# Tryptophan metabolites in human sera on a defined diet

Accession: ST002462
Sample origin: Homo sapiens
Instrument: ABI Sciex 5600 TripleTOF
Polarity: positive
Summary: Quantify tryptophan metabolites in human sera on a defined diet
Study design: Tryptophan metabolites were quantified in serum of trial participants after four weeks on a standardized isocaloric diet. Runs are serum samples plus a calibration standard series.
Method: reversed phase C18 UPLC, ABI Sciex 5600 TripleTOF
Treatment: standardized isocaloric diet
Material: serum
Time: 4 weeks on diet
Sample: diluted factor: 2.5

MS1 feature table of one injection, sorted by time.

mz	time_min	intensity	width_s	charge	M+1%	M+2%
325.288	9.78	2.5e4	7	1	21	-
327.218	9.78	8.0e3	7	-	-	-
287.219	9.78	7.4e3	7	1	22	-
328.288	9.78	3.6e3	9	1	25	-
96.969	9.78	3.3e3	57	1	12	-
158.978	9.78	2.8e3	28	-	-	-
130.979	9.78	1.9e3	62	-	-	-
316.286	9.81	1.1e4	7	-	-	-
144.153	9.81	3.1e3	7	-	-	-
237.140	9.81	1.2e3	7	-	-	-
328.222	9.89	2.1e3	18	-	-	-
314.120	9.89	1.7e3	12	-	-	-
284.189	9.89	1.4e3	14	-	-	-
241.219	9.93	9.3e3	7	-	-	-
214.204	9.97	3.1e3	12	-	-	-
285.251	9.97	1.6e3	9	-	-	-
264.207	9.97	1.6e3	11	-	-	-
54.012	10.01	1.7e4	32	-	-	-
225.135	10.01	6.7e3	9	-	-	-
243.187	10.01	4.1e3	14	-	-	-
185.137	10.01	3.8e3	9	-	-	-
125.108	10.01	2.2e3	9	-	-	-
383.337	10.20	1.9e3	7	-	-	-
315.172	10.39	4.5e3	14	-	-	-
330.304	10.39	3.3e3	7	1	20	-
215.151	10.39	1.5e3	7	-	-	-
214.204	10.43	2.4e4	9	1	14	1
236.189	10.43	2.2e4	11	1	15	2
277.073	10.43	1.7e4	9	-	-	-
197.175	10.43	6.0e3	11	1	15	-
179.162	10.43	2.8e3	11	1	22	-
383.338	10.43	2.0e3	14	-	-	-
161.149	10.43	1.5e3	11	-	-	-
226.205	10.47	1.4e4	7	1	23	-
254.202	10.47	1.5e3	14	1	26	-
361.292	10.62	2.4e3	14	1	39	-
339.307	10.62	1.9e3	14	-	-	-
342.306	10.77	4.3e3	9	1	21	-
68.016	10.77	1.3e3	14	-	-	-
171.119	10.81	6.1e3	7	-	-	-
239.191	10.81	3.1e3	7	-	-	-
125.108	10.81	2.1e3	7	-	-	-
297.203	10.85	1.0e5	7	1	21	-
257.205	10.85	9.1e4	7	1	19	-
275.218	10.85	5.4e4	7	1	18	-
328.137	10.85	9.8e3	7	-	-	-
313.177	10.85	3.3e3	7	-	-	-
319.188	10.85	2.1e3	7	-	-	-
181.104	10.93	1.2e5	7	1	16	-
223.121	10.93	1.0e5	7	1	17	-
315.172	10.93	3.1e3	12	-	-	-
241.134	10.93	1.8e3	11	-	-	-
195.122	10.93	1.7e3	9	-	-	-
239.118	10.93	1.3e3	9	-	-	-
246.180	10.96	2.0e3	14	1	13	11
257.204	11.08	1.4e4	9	1	16	-
297.202	11.08	9.1e3	9	-	-	-
324.217	11.08	1.6e3	14	1	23	-
283.185	11.16	2.5e3	11	-	-	-
262.208	11.19	3.6e3	14	-	-	-
240.223	11.19	2.7e3	14	-	-	-
112.966	11.19	1.4e3	32	-	-	-
130.979	11.19	1.4e3	32	1	7	-
342.305	11.19	1.3e3	16	-	-	-
302.251	11.23	1.8e3	7	-	-	-
96.969	11.31	2.9e3	41	-	-	-
207.161	11.31	2.0e3	7	-	-	-
225.174	11.31	1.9e3	9	-	-	-
265.172	11.31	1.4e3	9	-	-	-
158.977	11.35	2.3e3	55	1	11	-
375.307	11.46	1.6e3	9	-	-	-
240.223	11.58	3.1e3	7	-	-	-
368.325	11.58	2.5e3	7	-	-	-
375.307	11.62	6.0e3	9	1	39	-
356.322	11.62	2.5e3	9	-	-	-
158.170	11.62	2.2e3	9	1	15	-
432.364	11.62	1.3e3	9	-	-	-
250.206	11.69	8.0e3	11	1	21	-
310.274	11.69	1.2e3	11	1	23	-
228.221	11.73	7.7e3	11	1	19	-
229.169	11.73	2.8e3	11	-	-	-
266.204	11.73	1.9e3	11	-	-	-
211.192	11.73	1.6e3	11	1	21	-
193.179	11.73	1.2e3	11	1	18	-
355.252	11.77	3.2e4	11	1	19	-
315.254	11.77	2.3e4	11	1	10	-
378.331	11.77	2.6e3	11	-	-	-
386.186	11.77	1.5e3	16	-	-	-
145.136	11.85	7.4e3	7	-	-	-
257.100	11.85	6.3e3	7	-	-	-
368.324	11.85	2.8e3	21	-	-	-
285.099	11.85	2.3e3	11	-	-	-
411.289	11.85	1.4e3	7	-	-	-
311.219	11.92	6.7e3	7	1	34	-
271.221	11.92	6.3e3	7	-	-	-
289.235	11.92	3.7e3	7	-	-	-
272.224	11.92	2.2e3	12	-	-	-
264.225	11.96	1.5e3	7	-	-	-
299.174	12.00	1.4e3	9	-	-	-
255.188	12.00	1.4e3	14	-	-	-
277.173	12.00	1.2e3	9	-	-	-
358.338	12.08	2.8e3	11	-	-	-
367.340	12.11	1.8e4	9	-	-	-
443.316	12.11	3.3e3	21	-	-	-
271.221	12.11	2.2e3	9	-	-	-
370.340	12.19	1.2e4	14	-	-	-
276.225	12.19	7.2e3	7	-	-	-
425.304	12.23	1.7e3	16	-	-	-
461.330	12.23	1.4e3	16	-	-	-
389.325	12.27	3.8e4	14	1	26	-
367.340	12.27	2.4e4	9	1	25	4
245.105	12.27	3.4e3	9	-	-	-
149.037	12.27	1.8e3	14	-	-	-
403.315	12.27	1.8e3	9	1	22	-
254.240	12.34	1.8e4	7	1	22	-
229.169	12.42	1.2e4	7	-	-	-
334.275	12.42	2.8e3	32	1	21	-
292.223	12.42	2.4e3	7	-	-	-
251.155	12.42	2.0e3	9	-	-	-
356.306	12.42	1.3e3	14	-	-	-
369.271	12.46	3.2e3	9	-	-	-
329.272	12.46	1.9e3	11	1	26	-
370.273	12.46	1.4e3	11	-	-	-
264.224	12.50	7.7e3	9	1	18	-
242.239	12.50	7.2e3	9	-	-	-
357.322	12.50	7.2e3	14	-	-	-
375.335	12.50	1.6e3	14	-	-	-
68.016	12.50	1.5e3	67	-	-	-
172.187	12.54	6.1e3	11	-	-	-
429.303	12.54	4.1e3	12	-	-	-
409.318	12.54	3.5e3	14	-	-	-
469.300	12.54	3.2e3	9	1	38	-
387.333	12.54	1.4e3	7	-	-	-
276.226	12.54	1.4e3	16	-	-	-
325.238	12.57	3.0e4	9	-	-	-
285.240	12.57	2.6e4	14	-	-	-
303.253	12.57	1.3e4	11	-	-	-
381.359	12.57	4.7e3	14	-	-	-
338.308	12.57	2.8e3	11	-	-	-
347.224	12.57	1.2e3	14	-	-	-
403.343	12.65	7.9e3	16	1	26	-
339.220	12.69	2.5e3	9	-	-	-
251.156	12.73	2.0e4	7	-	-	-
209.140	12.73	1.4e4	7	-	-	-
368.286	12.73	2.7e3	25	-	-	-
378.287	12.77	3.9e3	9	1	33	-
483.318	12.77	3.5e3	14	1	30	-
443.320	12.77	3.3e3	7	-	-	-
311.220	12.77	3.0e3	7	-	-	-
229.169	12.77	2.6e3	14	-	-	-
316.322	12.77	1.8e3	9	1	23	-
290.243	12.77	1.8e3	18	-	-	-
411.287	12.77	1.6e3	14	-	-	-
243.186	12.77	1.5e3	7	-	-	-
241.207	12.80	1.9e3	18	-	-	-
371.288	12.80	1.8e3	9	-	-	-
309.167	12.80	1.4e3	28	-	-	-
268.259	12.84	2.3e3	9	-	-	-
463.290	12.88	4.4e4	7	1	30	-
383.287	12.88	4.4e4	7	1	21	-
54.011	12.88	2.0e4	41	-	-	-
343.289	12.88	1.9e4	7	-	-	-
424.394	12.88	1.0e4	9	-	-	-
461.364	12.88	2.8e3	11	-	-	-
274.127	12.88	1.5e3	16	-	-	-
337.295	12.88	1.3e3	34	-	-	-
271.274	12.92	2.7e3	9	-	-	-
417.360	12.96	1.6e4	7	1	25	-
395.375	12.96	9.6e3	14	1	25	-
366.271	12.96	3.5e3	16	-	-	-
356.396	12.96	2.1e3	9	-	-	-
373.302	12.96	1.6e3	7	-	-	-
357.322	13.00	3.6e3	12	-	-	-
296.293	13.00	2.4e3	16	1	28	-
122.107	13.00	1.8e3	39	1	12	-
256.256	13.03	1.6e4	9	1	17	-
278.242	13.03	1.3e4	9	1	21	-
339.256	13.03	8.5e3	9	-	-	-
338.308	13.03	7.3e3	16	-	-	-
299.257	13.03	6.5e3	14	-	-	-
298.309	13.03	5.3e3	18	-	-	-
195.158	13.03	5.0e3	9	-	-	-
295.225	13.03	3.8e3	9	-	-	-
317.270	13.03	2.6e3	14	-	-	-
177.146	13.03	1.7e3	9	-	-	-
239.227	13.03	1.4e3	7	-	-	-
339.306	13.03	1.2e3	16	-	-	-
437.249	13.07	4.1e4	11	-	-	-
497.336	13.07	1.1e4	9	1	33	-
457.338	13.07	1.0e4	9	-	-	-
475.351	13.07	1.5e3	21	-	-	-
492.380	13.07	1.3e3	7	-	-	-
336.292	13.11	5.2e3	14	-	-	-
195.122	13.11	4.5e3	11	1	14	-
167.087	13.11	3.4e3	9	-	-	-
314.307	13.11	2.6e3	21	1	22	-
426.411	13.15	8.5e3	9	1	35	-
186.205	13.15	5.2e3	7	-	-	-
425.306	13.15	1.6e3	11	-	-	-
385.305	13.15	1.3e3	9	-	-	-
468.367	13.19	1.5e4	11	1	27	-
437.354	13.19	2.0e3	11	-	-	-
353.236	13.19	1.8e3	9	-	-	-
415.368	13.23	1.4e3	11	-	-	-
459.236	13.23	1.2e3	7	-	-	-
380.303	13.26	4.0e4	9	1	24	-
431.378	13.26	1.6e4	9	-	-	-
409.394	13.26	1.2e4	9	1	26	-
397.305	13.26	5.5e3	9	-	-	-
339.255	13.26	2.1e3	14	1	25	-
403.296	13.26	1.5e3	12	-	-	-
438.355	13.26	1.3e3	9	-	-	-
467.321	13.30	1.6e4	7	-	-	-
472.359	13.30	1.6e3	9	-	-	-
468.366	13.34	7.6e4	9	-	-	-
257.204	13.34	5.6e4	7	-	-	-
278.280	13.34	2.5e4	9	1	17	-
318.278	13.34	2.0e4	9	1	18	-
279.190	13.34	8.3e3	9	1	14	-
461.348	13.34	4.2e3	11	-	-	-
261.251	13.34	3.1e3	9	1	21	-
489.369	13.34	3.0e3	9	-	-	-
171.119	13.34	2.4e3	9	-	-	-
423.252	13.34	1.7e3	11	-	-	-
239.191	13.34	1.3e3	11	-	-	-
398.265	13.38	1.4e4	14	1	21	6
475.385	13.38	4.5e3	16	-	-	-
312.197	13.38	3.5e3	11	-	-	-
296.330	13.38	2.2e3	14	1	29	-
498.373	13.38	1.7e3	9	2	45	-
453.399	13.38	1.4e3	7	-	-	-
382.319	13.42	5.7e3	7	-	-	-
451.371	13.42	5.6e3	16	-	-	-
439.323	13.42	4.2e3	14	-	-	-
429.386	13.42	3.3e3	11	-	-	-
476.355	13.42	3.1e3	18	2	37	-
263.231	13.42	2.7e3	16	-	-	-
275.195	13.42	2.5e3	9	-	-	-
454.342	13.42	2.5e3	14	2	53	-
430.443	13.42	2.3e3	9	-	-	-
353.274	13.42	2.0e3	23	-	-	-
421.341	13.42	2.0e3	14	1	20	-
172.151	13.42	1.6e3	11	-	-	-
214.204	13.42	1.5e3	9	-	-	-
451.863	13.42	1.4e3	9	-	-	-
443.350	13.42	1.4e3	11	2	30	-
294.278	13.49	5.0e3	11	1	26	-
316.263	13.49	4.7e3	11	-	-	-
432.326	13.49	3.6e3	11	2	40	-
292.260	13.49	3.6e3	9	-	-	-
270.274	13.49	3.5e3	11	1	17	-
410.310	13.49	3.4e3	9	2	41	-
56.053	13.49	3.0e3	9	-	-	-
334.276	13.49	3.0e3	23	1	31	-
331.303	13.49	2.8e3	14	1	25	8
388.293	13.49	2.7e3	12	2	38	-
67.033	13.49	1.4e3	11	-	-	-
429.847	13.49	1.4e3	11	-	-	-
399.317	13.49	1.2e3	11	-	-	-
485.373	13.53	3.9e4	7	-	-	-
357.323	13.53	8.1e3	7	-	-	-
413.189	13.53	4.5e3	9	1	20	-
271.237	13.53	3.3e3	9	1	21	-
487.378	13.53	2.6e3	7	-	-	-
273.141	13.53	1.3e3	7	-	-	-
373.319	13.53	1.2e3	9	-	-	-
494.387	13.57	5.4e4	9	1	32	-
280.297	13.57	4.4e4	9	1	22	-
320.295	13.57	3.1e4	9	1	20	3
263.268	13.57	6.2e3	9	1	23	-
423.411	13.57	3.3e3	9	-	-	-
315.255	13.57	2.7e3	11	-	-	-
229.169	13.57	1.3e3	9	-	-	-
411.323	13.61	8.0e3	9	1	27	72
307.300	13.61	7.4e3	12	1	26	4
364.327	13.61	1.4e3	14	-	-	-
200.223	13.65	7.2e3	9	-	-	-
483.868	13.69	2.2e3	11	2	61	-
480.887	13.69	2.0e3	11	2	53	-
472.374	13.69	1.7e3	11	2	49	-
451.324	13.69	1.4e3	23	-	-	-
482.384	13.72	8.7e4	11	-	-	-
318.278	13.72	1.6e4	9	-	-	-
408.360	13.72	8.0e3	9	1	32	5
465.388	13.72	7.3e3	9	1	28	-
461.350	13.72	4.5e3	9	-	-	-
443.403	13.72	3.9e3	7	1	26	-
221.200	13.72	2.4e3	9	-	-	-
250.207	13.72	2.3e3	11	-	-	-
458.871	13.72	1.7e3	9	2	74	-
450.357	13.72	1.7e3	9	2	41	-
362.347	13.72	1.5e3	9	1	35	-
266.204	13.72	1.3e3	9	-	-	-
228.221	13.76	6.2e3	11	1	19	-
244.218	13.76	3.9e3	11	1	14	-
439.334	13.76	3.4e3	9	2	52	-
245.254	13.76	2.6e3	14	1	21	-
226.205	13.76	2.5e3	11	1	14	-
428.341	13.76	1.3e3	11	2	53	-
436.855	13.76	1.3e3	11	2	50	-
478.354	13.80	4.3e4	11	-	-	-
499.391	13.80	2.1e3	9	-	-	-
480.359	13.80	1.6e3	11	-	-	-
279.681	13.84	1.9e3	16	-	-	-
288.668	13.84	1.3e3	9	-	-	-
324.254	13.88	6.5e3	12	1	22	-
336.291	13.88	4.1e3	9	-	-	-
489.402	13.88	3.3e3	9	-	-	-
395.301	13.88	2.1e3	14	2	29	-
417.318	13.88	2.0e3	14	2	45	-
194.136	13.88	1.6e3	21	-	-	-
282.312	13.88	1.4e3	14	-	-	-
459.413	13.92	1.8e3	9	-	-	-
306.277	13.92	1.4e3	9	-	-	-
284.293	13.92	1.3e3	9	-	-	-
373.285	13.92	1.2e3	14	2	35	-
497.405	13.95	1.2e5	9	1	24	-
277.248	13.95	1.6e3	9	-	-	-
295.261	13.95	1.5e3	9	-	-	-
318.279	13.99	2.1e4	14	1	27	-
296.294	13.99	2.0e4	16	1	28	-
490.376	13.99	4.4e3	14	2	53	-
279.265	13.99	2.5e3	18	1	18	-
425.341	13.99	2.1e3	9	1	24	-
487.897	13.99	2.0e3	14	2	68	-
451.287	14.03	1.6e4	7	1	23	-
367.291	14.03	7.7e3	9	-	-	-
391.333	14.03	4.8e3	21	-	-	-
235.195	14.03	4.2e3	11	-	-	-
278.280	14.03	2.6e3	14	-	-	-
433.378	14.03	1.2e3	7	-	-	-
429.302	14.07	8.5e3	7	1	24	-
468.360	14.07	4.3e3	11	2	47	-
465.880	14.07	2.0e3	11	2	62	-
457.366	14.07	1.9e3	11	2	52	-
446.844	14.07	1.9e3	7	-	-	-
249.213	14.07	1.3e3	7	-	-	-
443.863	14.07	1.2e3	9	-	-	-
454.351	14.11	2.9e4	9	1	28	-
435.351	14.11	1.5e3	21	2	47	-
353.273	14.11	1.2e3	18	-	-	-
496.402	14.15	1.8e5	9	-	-	-
497.405	14.15	1.4e5	9	1	10	10
478.390	14.15	4.3e3	14	-	-	-
495.830	14.15	2.2e3	7	-	-	-
267.679	14.15	1.4e3	18	-	-	-
365.182	14.22	3.7e3	12	1	34	-
446.343	14.22	3.3e3	21	-	-	-
424.327	14.22	3.0e3	9	2	41	-
276.264	14.22	2.4e3	9	-	-	-
298.309	14.26	1.7e4	12	1	23	-
465.305	14.26	1.6e4	7	1	26	-
318.278	14.26	6.4e3	9	-	-	-
281.282	14.26	3.8e3	18	1	23	-
401.338	14.26	3.3e3	7	1	28	-
447.402	14.26	1.7e3	9	-	-	-
313.272	14.26	1.5e3	9	-	-	-
402.310	14.26	1.2e3	14	2	44	-
320.294	14.30	3.1e4	12	-	-	-
280.296	14.30	1.4e4	12	-	-	-
443.320	14.30	6.4e3	7	-	-	-
338.308	14.30	2.2e3	7	-	-	-
399.301	14.30	1.7e3	7	-	-	-
214.203	14.30	1.4e3	12	-	-	-
335.166	14.34	3.2e4	9	1	23	-
303.268	14.34	8.1e3	11	-	-	-
313.182	14.34	6.3e3	9	-	-	-
205.108	14.34	5.4e3	9	-	-	-
343.266	14.34	3.5e3	14	-	-	-
149.038	14.34	2.1e3	9	-	-	-
91.061	14.34	1.4e3	9	-	-	-
480.370	14.38	1.5e4	16	-	-	-
497.387	14.38	5.0e3	9	2	44	-
219.198	14.38	2.4e3	9	1	19	-
494.906	14.38	2.0e3	11	2	43	-
438.354	14.41	1.3e4	9	1	23	-
481.410	14.41	1.2e4	11	-	-	-
280.688	14.41	2.0e3	14	2	34	-
486.392	14.41	1.8e3	11	2	54	-
289.676	14.41	1.3e3	14	-	-	-
284.328	14.45	9.0e4	16	1	31	4
482.422	14.45	3.5e4	7	-	-	-
298.309	14.45	2.9e4	14	1	25	-
280.296	14.45	2.1e4	14	-	-	-
321.298	14.45	1.1e4	25	-	-	-
281.296	14.45	7.3e3	12	-	-	-
263.267	14.45	3.9e3	14	1	23	-
339.342	14.45	3.3e3	11	-	-	-
475.368	14.45	2.6e3	14	2	43	-
245.254	14.45	1.3e3	14	-	-	-
393.272	14.49	3.7e3	11	-	-	-
447.403	14.49	1.6e3	12	1	30	-
371.291	14.49	1.4e3	16	-	-	-
445.350	14.53	3.0e4	7	1	31	-
301.177	14.53	7.8e3	12	1	19	-
308.331	14.53	6.3e3	14	1	22	-
348.329	14.53	6.0e3	9	1	21	-
463.291	14.53	5.8e3	9	1	30	-
287.235	14.53	2.3e3	9	-	-	-
320.294	14.57	4.1e4	12	-	-	-
